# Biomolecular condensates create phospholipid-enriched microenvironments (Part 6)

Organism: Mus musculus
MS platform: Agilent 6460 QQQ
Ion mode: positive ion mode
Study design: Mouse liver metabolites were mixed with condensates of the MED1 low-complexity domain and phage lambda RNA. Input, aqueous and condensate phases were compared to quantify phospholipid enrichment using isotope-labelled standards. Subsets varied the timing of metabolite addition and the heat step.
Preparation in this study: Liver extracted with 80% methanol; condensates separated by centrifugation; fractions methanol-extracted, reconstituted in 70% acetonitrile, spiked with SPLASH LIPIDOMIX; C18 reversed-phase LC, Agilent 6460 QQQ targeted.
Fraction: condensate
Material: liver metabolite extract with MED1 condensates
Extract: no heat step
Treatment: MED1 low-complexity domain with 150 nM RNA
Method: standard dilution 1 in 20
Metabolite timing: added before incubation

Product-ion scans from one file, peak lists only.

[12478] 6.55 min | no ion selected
```text
* [346.300]=999
```

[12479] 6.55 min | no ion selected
```text
* [184.100]=999
```

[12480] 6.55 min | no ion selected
```text
* [184.100]=999
```

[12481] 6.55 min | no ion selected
```text
* [184.100]=999
```

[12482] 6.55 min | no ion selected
```text
* [184.100]=999
```

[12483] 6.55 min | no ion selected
```text
* [184.100]=999
```

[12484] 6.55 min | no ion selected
```text
* [346.300]=999
```

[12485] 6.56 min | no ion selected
```text
* [184.100]=999
```

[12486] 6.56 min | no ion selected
```text
* [184.100]=999
```

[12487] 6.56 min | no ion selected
```text
* [184.100]=999
```

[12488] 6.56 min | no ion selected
```text
* [184.100]=999
```

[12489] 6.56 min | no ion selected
```text
* [184.100]=999
```

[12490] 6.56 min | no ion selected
```text
* [346.300]=999
```

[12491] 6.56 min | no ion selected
```text
* [184.100]=999
```

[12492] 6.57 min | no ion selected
```text
* [184.100]=999
```

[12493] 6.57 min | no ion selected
```text
* [184.100]=999
```

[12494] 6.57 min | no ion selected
```text
* [184.100]=999
```

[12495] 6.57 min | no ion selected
```text
* [184.100]=999
```

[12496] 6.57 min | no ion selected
```text
* [346.300]=999
```

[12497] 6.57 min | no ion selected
```text
* [184.100]=999
```

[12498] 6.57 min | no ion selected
```text
* [184.100]=999
```

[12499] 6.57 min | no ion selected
```text
* [184.100]=999
```

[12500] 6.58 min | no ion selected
```text
* [184.100]=999
```

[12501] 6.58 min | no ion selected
```text
* [184.100]=999
```

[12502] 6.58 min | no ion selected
```text
* [346.300]=999
```

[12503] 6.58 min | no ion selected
```text
* [184.100]=999
```

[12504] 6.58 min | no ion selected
```text
* [184.100]=999
```

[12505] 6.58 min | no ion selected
```text
* [184.100]=999
```

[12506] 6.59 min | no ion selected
```text
* [184.100]=999
```

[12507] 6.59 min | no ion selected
```text
* [184.100]=999
```
